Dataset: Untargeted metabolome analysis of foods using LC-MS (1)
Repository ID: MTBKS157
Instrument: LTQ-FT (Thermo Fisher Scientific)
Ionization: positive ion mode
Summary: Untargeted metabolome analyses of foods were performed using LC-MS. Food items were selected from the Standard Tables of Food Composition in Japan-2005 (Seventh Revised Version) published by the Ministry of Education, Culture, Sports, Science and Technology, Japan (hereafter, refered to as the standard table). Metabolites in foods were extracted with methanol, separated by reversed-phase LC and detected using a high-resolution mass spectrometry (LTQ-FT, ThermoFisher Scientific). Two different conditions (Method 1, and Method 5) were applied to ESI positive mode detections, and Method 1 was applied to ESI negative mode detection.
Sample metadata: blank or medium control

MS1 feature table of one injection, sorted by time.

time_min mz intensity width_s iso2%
80.04 920.619 2.8e3 37 -
80.04 1104.736 2.6e3 17 -
80.07 394.563 3.4e3 12 -
80.07 502.167 2.6e3 42 -
80.10 253.086 6.1e3 46 -
80.10 271.209 3.4e3 19 -
80.10 422.256 2.8e3 28 -
80.13 342.254 2.8e3 19 -
80.15 613.790 4.6e3 17 -
80.15 690.515 4.5e3 10 -
80.15 552.406 4.0e3 19 -
80.15 394.580 3.1e3 12 -
80.15 789.158 2.9e3 16 -
80.15 424.934 2.9e3 10 -
80.18 373.240 5.9e3 227 -
80.18 297.242 4.9e3 39 -
80.21 1380.951 3.8e3 10 -
80.21 424.929 3.2e3 16 -
80.24 690.494 6.4e3 21 -
80.24 789.130 4.4e3 9 -
80.27 249.206 2.9e3 65 -
80.30 311.221 4.9e3 9 -
80.30 345.282 2.9e3 19 -
80.33 378.285 4.1e3 55 -
80.33 413.233 2.6e3 46 -
80.36 458.278 3.2e3 44 -
80.39 613.751 6.1e3 18 -
80.39 789.101 5.0e3 12 -
80.39 552.379 3.9e3 19 -
80.39 381.243 3.5e3 49 -
80.39 355.230 3.5e3 51 -
80.39 422.293 3.5e3 49 -
80.39 394.557 3.3e3 12 -
80.39 424.907 3.2e3 11 -
80.42 1380.897 3.4e3 42 -
80.45 789.122 5.0e3 29 -
80.45 613.769 4.9e3 30 -
80.45 690.484 4.9e3 11 -
80.45 440.267 4.4e3 46 -
80.45 394.564 2.6e3 20 -
80.48 613.778 4.6e3 18 -
80.48 552.401 3.5e3 13 -
80.48 424.924 2.9e3 44 -
80.48 394.572 2.8e3 9 -
80.48 392.287 2.8e3 19 -
80.48 295.226 2.6e3 23 -
80.51 283.263 2.8e3 11 -
80.54 690.496 4.9e3 14 -
80.54 390.303 3.8e3 44 -
80.54 355.230 3.4e3 30 -
80.54 269.211 2.7e3 11 -
80.54 552.410 2.7e3 20 -
80.60 613.798 5.5e3 14 -
80.60 789.160 4.3e3 18 -
80.60 613.813 3.4e3 11 -
80.60 690.535 3.1e3 14 -
80.60 345.281 2.7e3 14 -
80.66 613.789 5.9e3 13 -
80.66 690.510 5.7e3 14 -
80.66 789.150 4.7e3 11 -
80.66 381.243 4.1e3 94 -
80.66 552.418 3.7e3 13 -
80.66 424.936 3.5e3 14 -
80.66 394.584 3.4e3 14 -
80.69 458.278 3.1e3 34 -
80.75 690.457 6.4e3 9 -
80.75 613.743 5.9e3 14 -
80.75 789.091 4.6e3 7 -
80.81 297.242 4.5e3 13 -
80.81 342.254 2.8e3 38 -
80.84 552.378 4.4e3 14 -
80.84 424.909 3.5e3 11 -
80.84 390.303 3.4e3 9 -
80.84 394.559 3.1e3 16 -
80.84 283.263 3.0e3 28 -
80.84 460.318 2.6e3 11 -
80.87 253.086 4.9e3 7 -
80.87 394.565 3.5e3 30 -
80.90 311.221 5.3e3 14 -
80.90 690.440 3.7e3 11 -
80.95 297.242 4.3e3 10 -
80.95 552.391 4.1e3 23 -
81.01 311.221 6.1e3 19 -
81.01 253.086 5.6e3 19 -
81.01 390.303 3.4e3 10 -
81.04 789.123 4.6e3 16 -
81.04 249.206 3.5e3 19 -
81.07 357.245 3.5e3 95 -
81.07 355.230 3.1e3 12 -
81.10 424.917 3.7e3 64 -
81.10 460.327 3.1e3 30 -
81.10 392.287 3.1e3 23 -
81.13 297.242 4.8e3 7 -
81.16 408.277 6.1e3 21 -
81.16 789.139 5.2e3 33 -
81.16 552.401 5.0e3 16 -
81.16 394.578 3.9e3 33 -
81.16 424.928 3.7e3 21 -
81.16 1104.769 2.8e3 37 -
81.16 502.185 2.6e3 23 -
